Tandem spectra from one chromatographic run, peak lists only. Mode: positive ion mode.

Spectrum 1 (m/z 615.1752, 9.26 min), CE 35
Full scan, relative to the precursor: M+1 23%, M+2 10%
[597.2696, 100]
[579.2571, 53]
[561.3744, 44]
[412.3539, 29]
[448.3319, 25]
[430.4165, 25]
[308.1137, 19]
[394.4191, 12]
[485.2122, 4]
[525.4808, 4]
[556.0829, 3]
[357.8817, 3]
[455.1396, 3]
[179.2188, 2]

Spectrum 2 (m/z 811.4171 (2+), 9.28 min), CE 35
[736.6559, 100]
[680.1259, 71]
[737.4012, 33]
[680.9836, 25]
[666.4684, 23]
[788.3364, 21]
[1165.5020, 21]
[1164.4807, 18]
[722.6948, 13]
[1222.4834, 13]
[723.3229, 12]
[793.5023, 10]
[1221.4805, 9]
[1166.4575, 8]
[1065.4008, 6]
[1223.4312, 6]
[1066.4436, 6]
[727.6920, 5]

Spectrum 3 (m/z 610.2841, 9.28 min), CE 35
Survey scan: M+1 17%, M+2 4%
[397.2148, 100]
[448.1708, 99]
[449.1514, 25]
[398.3116, 25]
[577.1580, 20]
[195.1605, 18]
[365.1784, 14]
[436.0853, 13]
[368.2181, 12]
[236.1736, 9]
[578.2346, 9]
[366.2073, 4]
[174.1666, 4]
[224.1537, 4]
[592.2515, 3]
[437.2147, 3]
[369.3472, 3]
[434.2670, 3]

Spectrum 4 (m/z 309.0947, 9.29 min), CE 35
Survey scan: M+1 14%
[179.0565, 100]
[162.0681, 27]
[233.0420, 16]
[290.0681, 6]
[180.1402, 5]
[280.0353, 3]
[144.1518, 3]
[244.0257, 3]
[245.0462, 2]
[291.0386, 2]

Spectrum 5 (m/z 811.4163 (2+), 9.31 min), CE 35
[736.5822, 100]
[680.0569, 61]
[1164.4445, 20]
[737.4211, 16]
[666.4972, 15]
[788.1116, 15]
[1165.4836, 13]
[680.9383, 12]
[665.8271, 12]
[723.1081, 11]
[1221.4846, 10]
[1065.3770, 9]
[1222.5023, 8]
[722.3503, 8]
[793.1339, 8]
[1066.4514, 6]
[1166.5436, 5]
[728.0412, 5]

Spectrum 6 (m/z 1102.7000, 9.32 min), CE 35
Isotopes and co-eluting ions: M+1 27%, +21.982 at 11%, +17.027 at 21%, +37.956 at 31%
[666.3497, 100]
[665.1929, 80]
[1084.5542, 55]
[1044.3818, 40]
[648.2138, 36]
[486.2923, 29]
[647.1896, 25]
[485.2957, 21]
[608.2850, 12]
[892.2841, 11]
[487.2465, 11]
[339.3948, 10]
[607.2108, 8]
[874.3132, 8]
[893.2416, 7]
[505.2505, 7]
[391.2672, 6]
[514.4135, 6]

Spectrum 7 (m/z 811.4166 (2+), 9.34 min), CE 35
[736.6584, 100]
[680.0886, 67]
[1165.4858, 24]
[666.0887, 24]
[737.4408, 19]
[681.0170, 16]
[1222.4896, 15]
[1164.4445, 14]
[723.0179, 14]
[788.3961, 12]
[793.2242, 10]
[1221.4507, 9]
[1066.4431, 9]
[1065.3629, 7]
[727.6913, 6]
[1166.4310, 6]
[793.9229, 6]
[994.4096, 5]

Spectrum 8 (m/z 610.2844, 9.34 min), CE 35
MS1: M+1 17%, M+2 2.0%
[448.2224, 100]
[397.2269, 97]
[577.2241, 24]
[398.2239, 23]
[449.2203, 23]
[195.1081, 20]
[365.2197, 13]
[436.0286, 13]
[368.1652, 11]
[236.1106, 10]
[578.2245, 9]
[366.3260, 5]
[434.1083, 4]
[174.1945, 3]
[369.2870, 3]
[336.2223, 3]
[404.1053, 3]
[224.2260, 3]

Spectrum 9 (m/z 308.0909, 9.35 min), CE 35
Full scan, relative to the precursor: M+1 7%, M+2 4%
[179.0805, 100]
[162.1522, 34]
[233.1189, 19]
[280.0375, 18]
[244.0323, 14]
[265.9300, 9]
[202.0787, 5]
[290.1479, 5]
[144.1226, 4]
[245.1721, 4]
[195.0822, 3]
[130.1069, 2]
[291.1175, 2]

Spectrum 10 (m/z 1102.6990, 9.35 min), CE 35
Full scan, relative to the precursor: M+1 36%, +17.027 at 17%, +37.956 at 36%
[666.2933, 100]
[665.2285, 72]
[1084.5992, 40]
[1044.2518, 33]
[647.3230, 29]
[485.1987, 21]
[648.3232, 20]
[486.2364, 17]
[893.3583, 11]
[892.3409, 10]
[608.3803, 9]
[607.1907, 8]
[391.1304, 8]
[339.0826, 8]
[989.2300, 7]
[633.3373, 7]
[514.1846, 6]
[598.2269, 5]

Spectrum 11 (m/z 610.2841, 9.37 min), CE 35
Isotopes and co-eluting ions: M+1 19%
[448.2029, 100]
[397.2388, 99]
[449.1912, 26]
[577.1970, 25]
[398.2181, 23]
[195.0950, 19]
[365.2416, 16]
[436.1360, 14]
[368.1261, 10]
[236.2207, 10]
[578.2689, 9]
[366.2382, 4]
[336.2386, 3]
[434.1357, 3]
[592.1620, 3]
[192.2269, 3]
[437.2136, 2]
[348.1542, 2]

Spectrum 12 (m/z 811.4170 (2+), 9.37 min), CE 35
[736.6816, 100]
[680.1215, 70]
[666.1232, 33]
[737.4324, 26]
[1165.4507, 23]
[680.8542, 19]
[1164.4735, 18]
[788.4502, 17]
[722.9594, 15]
[1221.5764, 12]
[1222.5028, 11]
[1066.4640, 10]
[1166.4629, 9]
[722.3157, 7]
[666.9357, 6]
[1065.4214, 6]
[787.8202, 6]
[793.2286, 6]

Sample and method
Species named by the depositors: Spinacia oleracea
Mass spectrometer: LTQ-FT (Thermo Fisher Scientific)
Sample: treatment: UV cut film; tissue: leaf; organism: Spinacia oleracea; cultivar: Wasesaradaakari
